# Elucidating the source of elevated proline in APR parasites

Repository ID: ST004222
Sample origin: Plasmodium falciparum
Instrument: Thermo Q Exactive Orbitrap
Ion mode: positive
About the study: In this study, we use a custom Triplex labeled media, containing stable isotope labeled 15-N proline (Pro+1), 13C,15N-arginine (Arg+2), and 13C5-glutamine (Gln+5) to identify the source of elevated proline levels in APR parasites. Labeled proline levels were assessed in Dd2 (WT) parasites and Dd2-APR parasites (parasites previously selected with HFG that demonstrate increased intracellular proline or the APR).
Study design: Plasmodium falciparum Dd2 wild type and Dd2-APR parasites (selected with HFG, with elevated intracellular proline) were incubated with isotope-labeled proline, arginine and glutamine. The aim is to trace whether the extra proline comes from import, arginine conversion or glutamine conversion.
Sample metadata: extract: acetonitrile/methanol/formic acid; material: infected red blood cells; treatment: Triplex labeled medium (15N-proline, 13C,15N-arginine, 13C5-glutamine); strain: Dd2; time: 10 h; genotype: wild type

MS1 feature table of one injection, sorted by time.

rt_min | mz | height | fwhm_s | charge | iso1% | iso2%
5.01 | 263.074 | 5.2e5 | 9 | - | - | -
5.01 | 95.049 | 1.9e5 | 25 | - | - | -
5.01 | 230.140 | 1.8e5 | 32 | - | - | -
5.02 | 77.038 | 1.1e6 | 6 | - | - | -
5.02 | 89.507 | 4.0e5 | 6 | - | - | -
5.02 | 214.123 | 4.0e5 | 4 | 1 | 14 | -
5.02 | 160.023 | 6.6e5 | 46 | 1 | 10 | -
5.02 | 214.173 | 4.0e5 | 1 | - | - | -
5.02 | 214.081 | 3.1e5 | 9 | - | - | -
5.03 | 283.175 | 6.5e5 | 26 | - | - | -
5.04 | 159.031 | 9.8e5 | 61 | - | - | -
5.04 | 214.007 | 4.0e5 | 2 | 1 | 13 | -
5.05 | 300.202 | 3.9e5 | 12 | - | - | -
5.05 | 212.074 | 3.4e5 | 95 | - | - | -
5.05 | 216.097 | 2.5e5 | 32 | - | - | -
5.06 | 214.076 | 2.1e5 | 10 | - | - | -
5.07 | 214.101 | 3.4e5 | 15 | - | - | -
5.08 | 214.124 | 3.6e5 | 1 | - | - | -
5.09 | 677.137 | 4.7e5 | 19 | - | - | -
5.09 | 196.010 | 2.5e5 | 14 | - | - | -
5.10 | 214.056 | 3.7e5 | 4 | - | - | -
5.10 | 214.121 | 2.4e5 | 1 | - | - | -
5.10 | 183.989 | 2.4e5 | 3 | 1 | 14 | -
5.11 | 214.124 | 3.5e5 | 1 | - | - | -
5.12 | 214.009 | 3.8e5 | 1 | 1 | 13 | -
5.12 | 214.055 | 3.5e5 | 1 | 1 | 13 | -
5.13 | 214.100 | 2.9e5 | 4 | - | - | -
5.13 | 214.121 | 2.8e5 | 1 | - | - | -
5.13 | 214.175 | 2.8e5 | 2 | - | - | -
5.13 | 215.089 | 2.5e5 | 41 | - | - | -
5.14 | 214.058 | 3.4e5 | 2 | - | - | -
5.14 | 616.231 | 1.9e5 | 6 | - | - | -
5.15 | 163.991 | 5.2e5 | 1 | - | - | -
5.15 | 110.522 | 1.1e6 | 2 | - | - | -
5.15 | 109.023 | 7.4e5 | 12 | - | - | -
5.15 | 205.017 | 6.7e5 | 1 | - | - | -
5.15 | 99.014 | 6.3e5 | 2 | - | - | -
5.15 | 97.514 | 5.8e5 | 1 | - | - | -
5.15 | 264.873 | 5.5e5 | 1 | - | - | -
5.15 | 131.974 | 5.0e5 | 9 | - | - | -
5.15 | 246.862 | 3.9e5 | 1 | - | - | -
5.15 | 183.989 | 3.7e5 | 4 | - | - | -
5.15 | 196.048 | 3.3e5 | 1 | - | - | -
5.15 | 282.884 | 2.6e5 | 1 | - | - | -
5.15 | 139.963 | 2.5e5 | 20 | - | - | -
5.15 | 303.904 | 2.3e5 | 2 | - | - | -
5.15 | 111.968 | 2.3e5 | 2 | - | - | -
5.15 | 152.995 | 2.2e5 | 1 | - | - | -
5.15 | 464.724 | 1.9e5 | 2 | - | - | -
5.15 | 318.887 | 1.7e5 | 13 | - | - | -
5.15 | 110.519 | 1.7e5 | 1 | - | - | -
5.15 | 72.937 | 1.7e5 | 1 | - | - | -
5.16 | 214.006 | 3.5e5 | 2 | - | - | -
5.16 | 672.142 | 2.3e5 | 18 | - | - | -
5.16 | 616.125 | 2.4e5 | 10 | - | - | -
5.19 | 214.124 | 3.6e5 | 5 | - | - | -
5.19 | 123.055 | 2.0e5 | 29 | - | - | -
5.19 | 186.981 | 2.4e5 | 18 | - | - | -
5.20 | 676.133 | 1.1e6 | 20 | - | - | -
5.20 | 214.173 | 3.6e5 | 1 | - | - | -
5.20 | 214.055 | 3.2e5 | 2 | - | - | -
5.20 | 214.101 | 2.7e5 | 6 | - | - | -
5.20 | 89.507 | 1.1e6 | 4 | - | - | -
5.20 | 223.989 | 4.9e5 | 30 | - | - | -
5.20 | 112.018 | 3.8e5 | 2 | - | - | -
5.20 | 99.512 | 3.0e5 | 1 | - | - | -
5.20 | 77.999 | 2.9e5 | 3 | - | - | -
5.20 | 99.012 | 1.8e5 | 3 | - | - | -
5.21 | 214.170 | 3.0e5 | 1 | - | - | -
5.21 | 214.081 | 2.6e5 | 4 | - | - | -
5.22 | 87.055 | 1.8e5 | 19 | - | - | -
5.23 | 200.973 | 2.2e5 | 25 | - | - | -
5.23 | 157.975 | 1.7e5 | 2 | - | - | -
5.24 | 214.008 | 3.4e5 | 2 | - | - | -
5.24 | 214.079 | 3.2e5 | 13 | - | - | -
5.24 | 183.989 | 3.2e5 | 6 | - | - | -
5.25 | 142.004 | 3.2e5 | 12 | - | - | -
5.25 | 111.021 | 4.2e5 | 2 | - | - | -
5.26 | 341.305 | 2.8e5 | 4 | 1 | 23 | -
5.26 | 109.522 | 2.5e5 | 7 | - | - | -
5.26 | 495.309 | 3.4e5 | 4 | 1 | 31 | -
5.27 | 214.100 | 2.8e5 | 4 | - | - | -
5.27 | 513.320 | 2.1e5 | 4 | 1 | 37 | -
5.27 | 477.298 | 2.0e5 | 4 | - | - | -
5.27 | 684.165 | 8.9e5 | 16 | - | - | -
5.27 | 550.630 | 2.3e5 | 6 | - | - | -
5.28 | 113.964 | 1.3e6 | 1 | - | - | -
5.29 | 214.123 | 3.1e5 | 5 | - | - | -
5.29 | 77.038 | 8.8e5 | 15 | 1 | 9 | -
5.29 | 152.995 | 2.0e5 | 2 | - | - | -
5.30 | 214.056 | 2.9e5 | 12 | - | - | -
5.31 | 214.172 | 3.2e5 | 2 | - | - | -
5.31 | 616.219 | 1.9e5 | 6 | - | - | -
5.31 | 181.989 | 1.9e5 | 19 | - | - | -
5.31 | 685.168 | 4.1e5 | 16 | - | - | -
5.31 | 734.148 | 2.6e5 | 13 | - | - | -
5.31 | 616.125 | 2.5e5 | 8 | - | - | -
5.32 | 776.560 | 8.7e5 | 4 | - | - | -
5.32 | 774.544 | 4.6e5 | 4 | - | - | -
5.32 | 214.008 | 3.1e5 | 5 | - | - | -
5.32 | 616.231 | 2.8e5 | 11 | 1 | 43 | -
5.32 | 205.069 | 2.5e5 | 13 | - | - | -
5.32 | 615.774 | 2.0e5 | 2 | - | - | -
5.32 | 155.054 | 3.0e5 | 5 | - | - | -
5.33 | 777.563 | 3.9e5 | 4 | - | - | -
5.33 | 138.055 | 2.9e5 | 9 | - | - | -
5.33 | 186.076 | 2.2e5 | 6 | - | - | -
5.34 | 204.087 | 2.6e5 | 9 | - | - | -
5.34 | 775.547 | 2.3e5 | 3 | - | - | -
5.34 | 225.096 | 1.9e5 | 5 | - | - | -
5.35 | 780.591 | 7.3e5 | 4 | 1 | 53 | 17
5.35 | 392.291 | 2.3e5 | 5 | 1 | 12 | -
5.35 | 611.541 | 2.0e5 | 4 | 1 | 45 | -
5.35 | 748.529 | 1.2e6 | 3 | 1 | 45 | -
5.35 | 778.575 | 9.1e5 | 5 | 1 | 46 | -
5.35 | 344.228 | 5.7e5 | 9 | - | - | -
5.35 | 484.283 | 2.8e5 | 5 | 1 | 40 | -
5.35 | 83.616 | 2.8e5 | 4 | - | - | -
5.35 | 361.274 | 1.9e5 | 3 | 1 | 16 | -
5.36 | 214.172 | 3.1e5 | 2 | 1 | 9 | -
5.36 | 738.544 | 2.5e5 | 4 | 1 | 58 | -
5.36 | 214.082 | 2.1e5 | 5 | - | - | -
5.36 | 214.101 | 2.6e5 | 3 | - | - | -
5.37 | 184.986 | 6.1e5 | 21 | - | - | -
5.37 | 364.262 | 2.1e5 | 4 | - | - | -
5.37 | 195.994 | 1.8e5 | 1 | - | - | -
5.37 | 143.959 | 1.8e5 | 16 | - | - | -
5.37 | 214.125 | 2.6e5 | 5 | - | - | -
5.38 | 327.202 | 3.1e5 | 9 | 1 | 23 | -
5.38 | 722.513 | 2.8e5 | 4 | 1 | 50 | -
5.38 | 214.122 | 2.3e5 | 2 | - | - | -
5.39 | 359.819 | 2.8e5 | 5 | - | - | -
5.39 | 318.792 | 2.8e5 | 3 | - | - | -
5.39 | 336.803 | 1.8e5 | 17 | - | - | -
5.39 | 110.522 | 7.1e5 | 8 | - | - | -
5.39 | 136.062 | 6.0e5 | 5 | - | - | -
5.39 | 214.171 | 2.9e5 | 1 | - | - | -
5.39 | 790.539 | 1.8e5 | 5 | 1 | 41 | -
5.39 | 792.554 | 3.2e5 | 5 | - | - | -
5.39 | 794.570 | 2.7e5 | 4 | 1 | 53 | -
5.40 | 111.021 | 3.5e5 | 2 | - | - | -
5.40 | 214.007 | 2.8e5 | 1 | - | - | -
5.40 | 89.507 | 1.2e6 | 4 | - | - | -
5.40 | 111.020 | 9.4e5 | 5 | - | - | -
5.40 | 180.990 | 4.3e5 | 20 | - | - | -
5.40 | 99.014 | 3.4e5 | 3 | - | - | -
5.40 | 98.014 | 2.2e5 | 1 | - | - | -
5.40 | 99.512 | 2.0e5 | 8 | - | - | -
5.40 | 282.884 | 1.9e5 | 3 | - | - | -
5.41 | 754.538 | 4.6e5 | 4 | 1 | 47 | -
5.41 | 762.507 | 2.9e5 | 4 | - | - | -
5.41 | 627.536 | 2.7e5 | 5 | 1 | 50 | -
5.41 | 85.393 | 2.1e5 | 4 | - | - | -
5.41 | 85.170 | 2.1e5 | 5 | - | - | -
5.41 | 625.520 | 3.1e5 | 4 | 1 | 35 | -
5.41 | 755.577 | 3.0e5 | 5 | - | - | -
5.41 | 214.173 | 2.8e5 | 1 | - | - | -
5.42 | 770.566 | 7.9e5 | 5 | - | - | -
5.42 | 728.560 | 5.6e5 | 4 | 1 | 36 | -
5.42 | 730.575 | 3.6e5 | 4 | 1 | 43 | -
5.42 | 214.079 | 2.5e5 | 7 | - | - | -
5.42 | 103.956 | 2.7e5 | 7 | - | - | -
5.43 | 110.522 | 7.0e5 | 3 | - | - | -
5.43 | 726.540 | 5.9e5 | 6 | 1 | 44 | -
5.43 | 89.507 | 9.8e5 | 1 | - | - | -
5.43 | 82.279 | 3.1e5 | 6 | - | - | -
5.43 | 752.523 | 2.3e5 | 4 | 1 | 56 | -
5.44 | 326.379 | 5.5e5 | 6 | - | - | -
5.44 | 82.727 | 4.0e5 | 1 | - | - | -
5.44 | 97.969 | 3.8e5 | 21 | - | - | -
5.44 | 771.573 | 3.3e5 | 4 | 1 | 35 | 9
5.44 | 121.966 | 2.9e5 | 14 | - | - | -
5.44 | 139.988 | 1.2e6 | 17 | - | - | -
5.44 | 384.116 | 1.0e6 | 14 | - | - | -
5.44 | 141.984 | 4.7e5 | 2 | - | - | -
5.44 | 246.863 | 2.6e5 | 2 | - | - | -
5.44 | 326.921 | 2.5e5 | 3 | - | - | -
5.44 | 82.503 | 2.4e5 | 1 | - | - | -
5.44 | 214.103 | 2.2e5 | 1 | - | - | -
5.44 | 155.994 | 2.0e5 | 6 | - | - | -
5.44 | 137.988 | 1.7e5 | 2 | - | - | -
5.44 | 140.107 | 6.8e5 | 18 | 1 | 12 | -
5.45 | 603.536 | 9.4e5 | 5 | - | - | -
5.45 | 702.544 | 7.9e5 | 3 | 1 | 42 | -
5.45 | 82.727 | 5.9e5 | 1 | - | - | -
5.45 | 599.504 | 3.7e5 | 6 | 1 | 40 | -
5.45 | 756.552 | 1.9e5 | 2 | 1 | 31 | -
5.45 | 388.129 | 1.7e5 | 6 | - | - | -
5.45 | 82.725 | 1.7e5 | 6 | - | - | -
5.46 | 91.054 | 5.0e5 | 2 | - | - | -
5.46 | 700.529 | 3.4e5 | 4 | - | - | -
5.46 | 82.838 | 2.7e5 | 4 | - | - | -
5.46 | 82.951 | 2.4e5 | 1 | - | - | -
5.47 | 79.835 | 5.3e5 | 5 | - | - | -
5.47 | 605.552 | 4.5e5 | 5 | 1 | 49 | -
5.47 | 604.539 | 3.7e5 | 5 | - | - | -
5.47 | 82.503 | 3.7e5 | 4 | - | - | -
5.47 | 601.520 | 4.4e5 | 4 | 1 | 46 | -
5.48 | 332.351 | 4.9e5 | 3 | - | - | -
5.48 | 730.539 | 1.2e6 | 5 | 1 | 44 | -
